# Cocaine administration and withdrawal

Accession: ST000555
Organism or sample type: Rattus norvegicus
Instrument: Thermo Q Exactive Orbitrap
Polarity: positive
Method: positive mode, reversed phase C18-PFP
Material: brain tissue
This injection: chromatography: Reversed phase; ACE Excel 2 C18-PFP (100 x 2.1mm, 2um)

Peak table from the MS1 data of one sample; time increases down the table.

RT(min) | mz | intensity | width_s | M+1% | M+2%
3.28 | 733.1 | 4.5e4 | 2 | - | -
3.28 | 569.5 | 3.2e4 | 4 | - | -
3.28 | 767.3 | 3.1e4 | 5 | - | -
3.29 | 275.2 | 3.6e4 | 4 | - | -
3.30 | 798.5 | 1.2e5 | 3 | - | -
3.30 | 218.2 | 8.9e4 | 2 | - | -
3.30 | 262.1 | 8.2e4 | 2 | - | -
3.30 | 303.3 | 6.2e4 | 2 | - | -
3.30 | 639.4 | 5.1e4 | 4 | 40 | -
3.31 | 638.7 | 1.3e5 | 3 | - | -
3.31 | 162.0 | 5.3e4 | 32 | - | -
3.31 | 880.1 | 4.1e4 | 3 | 59 | -
3.31 | 761.8 | 3.7e4 | 7 | - | -
3.31 | 141.2 | 4.9e4 | 33 | - | -
3.31 | 825.1 | 4.2e4 | 2 | - | -
3.31 | 463.5 | 3.6e4 | 2 | 42 | -
3.31 | 832.3 | 3.1e4 | 4 | - | -
3.32 | 278.1 | 6.5e4 | 2 | - | -
3.32 | 918.0 | 6.1e4 | 3 | 47 | -
3.32 | 768.7 | 6.0e4 | 3 | 65 | -
3.32 | 789.1 | 3.0e4 | 7 | - | -
3.33 | 753.0 | 1.2e5 | 8 | - | -
3.33 | 782.9 | 1.1e5 | 3 | 26 | -
3.33 | 769.1 | 6.0e4 | 4 | - | -
3.33 | 280.2 | 4.7e4 | 2 | - | -
3.33 | 913.5 | 3.7e4 | 4 | - | -
3.33 | 783.1 | 1.1e5 | 4 | 26 | 17
3.33 | 794.4 | 1.1e5 | 2 | - | -
3.33 | 795.2 | 9.3e4 | 2 | - | -
3.33 | 846.3 | 5.7e4 | 1 | - | -
3.33 | 813.8 | 3.8e4 | 3 | - | -
3.34 | 635.9 | 1.1e5 | 3 | - | -
3.34 | 197.0 | 9.3e4 | 5 | - | -
3.34 | 214.0 | 7.0e4 | 5 | - | -
3.34 | 847.0 | 4.5e4 | 4 | - | -
3.34 | 117.2 | 3.9e4 | 14 | - | -
3.34 | 818.6 | 3.5e4 | 4 | - | -
3.34 | 350.2 | 3.5e4 | 3 | 36 | -
3.34 | 702.6 | 3.3e4 | 5 | 33 | -
3.35 | 793.5 | 4.8e4 | 3 | - | -
